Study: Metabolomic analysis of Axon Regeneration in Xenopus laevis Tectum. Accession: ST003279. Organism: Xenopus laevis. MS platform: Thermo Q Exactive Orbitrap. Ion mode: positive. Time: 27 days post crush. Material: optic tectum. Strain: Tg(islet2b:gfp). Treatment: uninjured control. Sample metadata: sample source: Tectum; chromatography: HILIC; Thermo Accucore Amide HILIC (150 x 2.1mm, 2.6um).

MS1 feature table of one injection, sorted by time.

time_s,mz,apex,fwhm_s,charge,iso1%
138,342.3357,8.4e5,4,1,26
138,251.1846,8.1e5,4,-,-
138,114.1277,8.0e5,4,-,-
138,321.1300,7.9e5,5,-,-
138,641.3642,7.8e5,5,1,42
138,564.3572,7.7e5,4,1,24
138,250.2006,7.7e5,4,-,-
138,144.9818,7.5e5,4,-,-
138,268.2109,7.5e5,4,-,-
138,270.3146,7.5e5,4,1,24
138,285.3271,7.4e5,4,-,-
138,258.2783,7.4e5,4,-,-
138,195.1487,7.3e5,3,-,-
138,336.2733,7.2e5,4,-,-
138,127.1228,7.1e5,4,-,-
138,543.2470,7.0e5,5,-,-
138,338.2597,6.9e5,5,1,27
138,509.2861,6.8e5,4,-,-
138,506.3229,6.6e5,3,1,28
138,104.1090,6.5e5,7,-,-
138,158.1536,6.5e5,3,-,-
138,233.0780,6.3e5,3,-,-
138,119.1178,6.3e5,5,-,-
138,428.3359,6.3e5,4,1,25
138,786.4740,6.3e5,4,1,32
138,239.1482,6.2e5,6,-,-
138,527.2732,6.1e5,3,1,32
138,434.2655,6.1e5,4,-,-
138,155.1441,6.0e5,3,-,-
138,516.3878,6.0e5,4,1,48
138,82.0530,5.9e5,4,-,-
138,312.3615,5.9e5,4,-,-
138,255.1559,5.8e5,5,-,-
138,148.0964,5.8e5,4,-,-
138,374.3405,5.7e5,4,-,-
138,400.3045,5.7e5,3,-,-
138,222.1693,5.5e5,4,-,-
138,462.2965,5.5e5,4,-,-
138,330.3145,5.5e5,4,-,-
138,752.5134,5.4e5,4,1,54
138,97.0399,5.4e5,5,-,-
138,173.0780,5.4e5,4,-,-
138,102.0552,5.4e5,3,-,-
138,71.0820,5.3e5,4,-,-
138,537.3382,5.3e5,4,1,50
138,90.0917,5.1e5,4,-,-
138,91.0544,5.1e5,4,-,-
138,129.1384,4.9e5,5,-,-
138,497.2343,4.9e5,4,-,-
138,280.1900,4.6e5,4,-,-
138,302.2834,4.6e5,5,-,-
138,416.2841,4.5e5,4,-,-
138,350.1658,4.3e5,5,-,-
138,144.1380,4.2e5,4,-,-
138,322.1341,4.2e5,4,-,-
138,115.1230,4.2e5,6,-,-
138,172.1691,4.2e5,5,-,-
138,387.0860,4.1e5,4,-,-
138,186.1848,4.1e5,4,-,-
138,347.1296,4.1e5,4,-,-
138,581.3641,4.1e5,4,1,37
138,101.1076,4.1e5,3,-,-
138,550.3487,4.0e5,3,1,49
138,499.2208,4.0e5,4,-,-
138,481.2604,3.8e5,3,-,-
138,465.2600,3.8e5,8,-,-
138,206.1017,3.7e5,5,-,-
138,389.1765,3.7e5,5,-,-
138,155.1539,3.6e5,4,-,-
138,371.0911,3.6e5,5,1,31
138,104.1049,3.6e5,4,-,-
138,495.0890,3.6e5,4,-,-
138,202.1796,3.6e5,4,-,-
138,425.2859,3.5e5,4,-,-
138,155.1175,3.4e5,4,-,-
138,110.0714,3.4e5,9,-,-
138,99.0555,3.3e5,7,-,-
138,252.1434,3.3e5,4,-,-
138,75.0940,3.2e5,9,-,-
138,81.9883,3.1e5,6,-,-
138,272.2939,3.1e5,5,-,-
138,254.2834,3.1e5,5,-,-
138,156.0418,3.1e5,5,-,-
138,405.2599,3.1e5,4,-,-
138,361.1453,3.0e5,8,-,-
138,230.2472,3.0e5,4,-,-
138,796.5396,3.0e5,5,-,-
138,200.2368,3.0e5,5,-,-
138,729.4165,3.0e5,5,-,-
138,439.2207,2.9e5,4,-,-
138,405.0521,2.9e5,8,-,-
138,137.0455,2.9e5,5,-,-
138,294.2786,2.8e5,4,-,-
138,286.3096,2.8e5,8,-,-
138,193.1331,2.8e5,4,-,-
138,278.2319,2.8e5,6,-,-
138,334.2861,2.7e5,6,-,-
138,94.0654,2.6e5,4,-,-
138,242.2471,2.6e5,5,-,-
138,138.0659,2.6e5,7,-,-
138,128.1432,2.6e5,4,-,-
138,340.3928,2.6e5,8,-,-
138,830.4993,2.5e5,6,-,-
138,316.3200,2.5e5,5,-,-
138,354.2837,2.5e5,5,-,-
138,389.2497,2.5e5,4,-,-
138,625.3901,2.5e5,4,-,-
138,277.0769,2.5e5,8,-,-
138,145.1696,2.5e5,7,-,-
138,159.1124,2.4e5,4,-,-
138,511.0840,2.4e5,3,-,-
138,362.3042,2.4e5,7,-,-
138,408.2438,2.3e5,12,-,-
138,136.0615,2.3e5,5,-,-
138,178.1221,2.3e5,8,-,-
138,181.1694,2.3e5,6,-,-
138,283.1742,2.3e5,5,-,-
138,403.1921,2.3e5,5,-,-
138,122.0963,2.2e5,6,-,-
138,669.4164,2.2e5,7,-,-
138,438.3774,2.2e5,4,-,-
138,479.0941,2.2e5,8,-,-
138,291.2155,2.2e5,8,-,-
138,356.3147,2.2e5,5,-,-
138,342.1008,2.2e5,5,-,-
138,174.1848,2.2e5,5,-,-
138,376.3561,2.2e5,5,-,-
138,550.6266,2.1e5,4,-,-
138,254.1590,2.1e5,4,-,-
138,210.1330,2.1e5,4,-,-
138,340.3563,2.1e5,6,-,-
138,342.2112,2.1e5,8,-,-
138,278.0665,2.1e5,10,-,-
138,117.1023,2.1e5,8,-,-
138,303.1406,2.1e5,8,-,-
138,133.0758,2.1e5,5,-,-
138,604.4396,2.0e5,5,-,-
138,136.1118,2.0e5,12,-,-
138,608.3830,2.0e5,5,-,-
138,276.2679,2.0e5,4,-,-
138,272.2575,1.9e5,4,-,-
138,391.1923,1.9e5,5,-,-
138,468.3880,1.9e5,7,-,-
138,122.0811,1.8e5,8,-,-
138,205.1905,1.8e5,7,-,-
138,209.2006,1.8e5,7,-,-
138,138.0910,1.8e5,7,-,-
138,417.2076,1.7e5,6,-,-
140,713.4419,1.7e5,9,-,-
141,106.0864,2.8e5,7,-,-
143,261.1302,2.1e6,4,-,-
143,126.1276,1.8e6,4,-,-
143,284.3386,1.8e6,4,-,-
143,132.1017,1.6e6,4,-,-
143,326.3772,1.5e6,4,1,24
143,296.2939,1.4e6,4,-,-
143,365.1562,1.4e6,4,-,-
143,116.1070,1.4e6,4,-,-
143,409.1824,1.3e6,4,-,-
143,553.3122,1.3e6,4,-,-
143,342.3357,1.2e6,4,-,-
143,312.2888,1.2e6,4,-,-
143,319.2947,1.1e6,4,-,-
143,372.2581,1.1e6,4,-,-
143,321.1301,1.1e6,4,-,-
143,270.2784,1.1e6,4,-,-
143,393.2082,1.1e6,4,-,-
143,277.1133,1.1e6,4,-,-
143,597.3384,1.1e6,4,-,-
143,631.2993,1.0e6,4,-,-
143,641.3644,1.0e6,4,-,-
143,132.0030,9.7e5,4,-,-
143,587.2733,9.4e5,4,-,-
143,453.2084,9.1e5,4,-,-
143,153.1383,8.8e5,4,-,-
143,313.1976,8.7e5,4,-,-
143,121.0163,8.7e5,4,-,-
143,84.0642,8.6e5,4,-,-
143,493.3122,8.5e5,4,-,-
143,543.2471,8.4e5,4,-,-
143,81.9883,8.3e5,5,-,-
143,306.3056,8.1e5,4,-,-
143,119.1179,8.0e5,4,-,-
143,320.2938,7.8e5,4,-,-
143,195.1488,7.6e5,4,-,-
143,537.3384,7.5e5,4,-,-
143,675.3255,7.4e5,4,-,-
143,277.1042,7.3e5,4,-,-
143,509.2864,7.3e5,4,-,-
143,101.1076,7.2e5,4,-,-
143,685.3907,6.8e5,4,-,-
143,144.9818,6.7e5,4,-,-
143,527.2732,6.5e5,4,-,-
143,91.0545,6.4e5,4,-,-
143,270.3147,6.3e5,4,-,-
143,127.1229,6.3e5,4,-,-
143,155.1441,6.2e5,4,-,-
143,234.2040,5.9e5,4,-,-
143,172.1692,5.6e5,4,-,-
143,449.2861,5.5e5,4,-,-
143,719.3516,5.3e5,4,-,-
143,497.2344,5.1e5,4,-,-
143,121.9744,4.9e5,5,-,-
143,233.0780,4.8e5,4,-,-
143,330.3145,4.8e5,4,-,-
143,114.1107,4.7e5,4,-,-
143,280.2993,4.6e5,5,-,-
143,729.4165,4.6e5,6,-,-
143,228.2317,4.5e5,4,-,-
143,214.2160,4.4e5,6,-,-
143,272.2940,4.4e5,4,-,-
143,481.2604,4.4e5,4,-,-
143,200.2004,4.1e5,7,-,-
143,387.0860,4.1e5,4,-,-
143,571.2992,3.9e5,4,-,-
143,763.3778,3.8e5,3,-,-
143,319.2818,3.7e5,4,-,-
143,90.9769,3.6e5,12,-,-
143,242.2471,3.6e5,4,-,-
143,369.4275,3.6e5,4,-,-
143,499.2212,3.6e5,4,-,-
143,140.1261,3.5e5,4,-,-
143,615.3255,3.4e5,4,-,-
143,146.9800,3.4e5,4,-,-
143,254.2835,3.3e5,4,-,-
143,128.1432,3.2e5,5,-,-
143,633.2961,3.0e5,5,-,-
143,525.2866,3.0e5,10,-,-
143,625.3903,3.0e5,4,-,-
143,284.3798,2.9e5,13,-,-
143,240.9664,2.8e5,5,-,-
143,257.2661,2.7e5,9,-,-
143,218.1075,2.6e5,4,-,-
143,284.4574,2.5e5,4,-,-
143,536.3635,2.5e5,12,-,-
143,284.2577,2.4e5,8,-,-
143,405.2601,2.3e5,6,-,-
143,474.2900,2.0e5,4,-,-
143,190.1069,1.9e5,4,-,-
143,205.1906,1.8e5,6,-,-
143,169.1331,1.7e5,12,-,-
151,102.0914,1.0e6,4,-,-
153,81.0452,2.0e6,4,-,-
153,87.1002,1.9e6,4,-,-
153,388.2529,1.8e6,4,1,20
153,102.1280,1.7e6,4,1,5
153,300.2008,1.7e6,4,1,15
153,111.0918,1.7e6,4,-,-
153,100.1123,1.6e6,4,1,5
153,263.0882,1.5e6,4,1,15
153,123.0790,1.5e6,4,1,5
153,217.1042,1.5e6,4,1,8
153,532.3829,1.4e6,4,1,33
153,576.4090,1.4e6,4,1,24
153,118.0863,1.4e6,4,-,-
153,203.1750,1.4e6,4,-,-
153,228.2681,1.4e6,4,1,13
153,305.1561,1.4e6,4,1,10
153,346.3095,1.3e6,4,1,31
153,273.1665,1.3e6,4,1,12
153,432.2791,1.2e6,4,1,23
153,620.4350,1.2e6,4,1,31
153,118.1227,1.2e6,4,-,-
153,103.0950,1.2e6,4,-,-
153,130.1589,1.1e6,4,1,11
153,261.1302,1.1e6,4,1,11
153,353.1443,1.1e6,4,1,26
153,328.2320,1.0e6,4,1,18
153,240.1799,1.0e6,4,1,9
153,141.1383,1.0e6,4,1,10
153,126.1276,9.7e5,4,-,-
153,132.1017,9.5e5,4,-,-
153,610.3700,9.4e5,4,1,29
153,488.3568,9.2e5,4,1,26
153,318.2783,8.9e5,4,1,23
153,314.3044,8.9e5,4,1,19
153,566.3439,8.7e5,4,1,32
153,326.3772,8.7e5,4,1,25
153,116.1070,8.6e5,4,-,-
153,476.3052,8.4e5,4,1,17
153,97.0763,8.4e5,4,-,-
153,208.1175,8.3e5,4,1,3
153,337.1455,8.1e5,4,1,23
153,313.3203,7.4e5,4,1,16
153,106.0459,7.2e5,4,-,-
153,296.2939,7.2e5,4,1,21
153,132.0030,7.1e5,4,-,-
153,308.2422,7.1e5,4,1,11
153,664.4611,7.0e5,4,1,44
153,349.1822,7.0e5,4,1,18
153,196.2055,6.9e5,4,1,13
153,368.4241,6.8e5,4,1,26
153,654.3960,6.5e5,4,1,32
153,212.1487,6.4e5,4,-,-
153,182.1899,6.2e5,4,1,10
153,312.2888,6.2e5,4,1,19
153,321.1301,6.2e5,4,1,22
153,522.3178,6.1e5,4,1,30
153,365.1562,6.1e5,4,1,14
153,366.2912,6.1e5,4,1,23
153,270.2785,6.1e5,4,1,19
153,147.1206,6.0e5,4,-,-
153,285.2894,6.0e5,4,1,17
153,144.9819,5.8e5,4,-,-
153,708.4873,5.8e5,4,1,33
153,444.3307,5.8e5,4,1,25
153,698.4221,5.8e5,4,1,42
153,597.3383,5.7e5,4,1,29
153,90.9770,5.6e5,5,-,-
153,102.0552,5.6e5,4,-,-
153,342.3357,5.6e5,5,-,-
153,258.2784,5.6e5,4,1,15
153,271.2737,5.6e5,4,-,-
153,348.3251,5.5e5,4,1,25
153,153.1383,5.4e5,4,-,-
153,146.0186,5.3e5,4,-,-
153,553.3123,5.2e5,4,-,-
153,277.1133,5.2e5,4,1,16
153,409.1822,5.1e5,4,-,-
153,313.1975,5.1e5,4,-,-
153,101.1076,5.1e5,4,-,-
153,242.2836,5.1e5,4,1,20
153,299.3050,5.0e5,4,1,28
153,195.1487,5.0e5,4,-,-
153,520.3314,4.8e5,4,1,15
153,119.1179,4.8e5,4,-,-
153,631.2994,4.7e5,4,1,20
153,155.1442,4.7e5,4,-,-
153,393.2082,4.7e5,4,1,19
153,372.2581,4.7e5,3,1,21
153,338.2598,4.6e5,4,1,32
153,641.3646,4.5e5,4,1,37
153,587.2734,4.3e5,4,1,34
153,91.0545,4.3e5,4,-,-
153,195.1223,4.2e5,4,-,-
153,251.1847,4.2e5,4,-,-
153,215.1249,4.2e5,4,-,-
153,158.1537,4.2e5,4,-,-
153,121.9744,4.1e5,6,-,-
153,82.0530,4.1e5,4,-,-
153,493.3122,4.1e5,4,1,25
153,478.2917,4.0e5,4,1,21
153,148.0965,4.0e5,4,-,-
153,114.1278,4.0e5,4,-,-
153,277.1042,4.0e5,4,-,-
153,453.2082,4.0e5,4,-,-
153,81.9883,3.9e5,4,-,-
153,296.2424,3.9e5,4,-,-
153,127.1229,3.7e5,4,-,-
153,270.3147,3.7e5,4,-,-
153,222.1694,3.7e5,4,-,-
153,675.3256,3.6e5,4,-,-
153,685.3903,3.4e5,4,-,-
153,331.2080,3.4e5,4,-,-
153,312.3616,3.3e5,4,1,7
153,509.2865,3.3e5,4,-,-
153,374.3406,3.3e5,4,-,-
153,543.2473,3.3e5,4,-,-
153,97.0400,3.2e5,4,-,-
153,239.1483,3.1e5,4,-,-
153,449.2862,3.1e5,4,-,-
153,330.3145,3.1e5,4,-,-
153,94.0655,3.1e5,9,-,-
153,302.2835,3.0e5,4,-,-
153,742.4482,3.0e5,4,1,26
153,371.0912,3.0e5,4,-,-
153,336.2734,3.0e5,4,-,-
153,173.0781,3.0e5,5,-,-
153,250.2007,2.9e5,4,-,-
153,268.2110,2.9e5,4,-,-
153,719.3517,2.9e5,4,-,-
153,564.3576,2.9e5,4,-,-
153,129.1385,2.9e5,4,-,-
153,193.1332,2.8e5,4,-,-
153,272.2940,2.8e5,4,-,-
153,90.0917,2.7e5,4,-,-
153,437.2344,2.7e5,4,1,28
153,160.1329,2.7e5,5,-,-
153,155.1175,2.7e5,4,-,-
153,472.3619,2.7e5,4,1,42
153,71.0820,2.6e5,4,-,-
153,537.3382,2.6e5,4,1,37
153,172.1692,2.6e5,4,-,-
153,228.2317,2.5e5,4,-,-
153,400.3047,2.5e5,4,-,-
153,280.2992,2.5e5,6,-,-
153,206.1018,2.5e5,4,-,-
153,752.5136,2.4e5,4,1,47
153,122.0964,2.4e5,5,-,-
153,108.0809,2.3e5,5,-,-
153,516.3881,2.3e5,4,1,43
153,527.2731,2.3e5,4,-,-
153,506.3232,2.2e5,4,-,-
153,200.2005,2.2e5,6,-,-
153,434.2657,2.2e5,4,-,-
153,497.2344,2.2e5,4,-,-
153,483.2471,2.1e5,4,-,-
153,255.1560,2.1e5,4,-,-
153,387.0861,2.1e5,4,-,-
153,144.1380,2.1e5,5,-,-
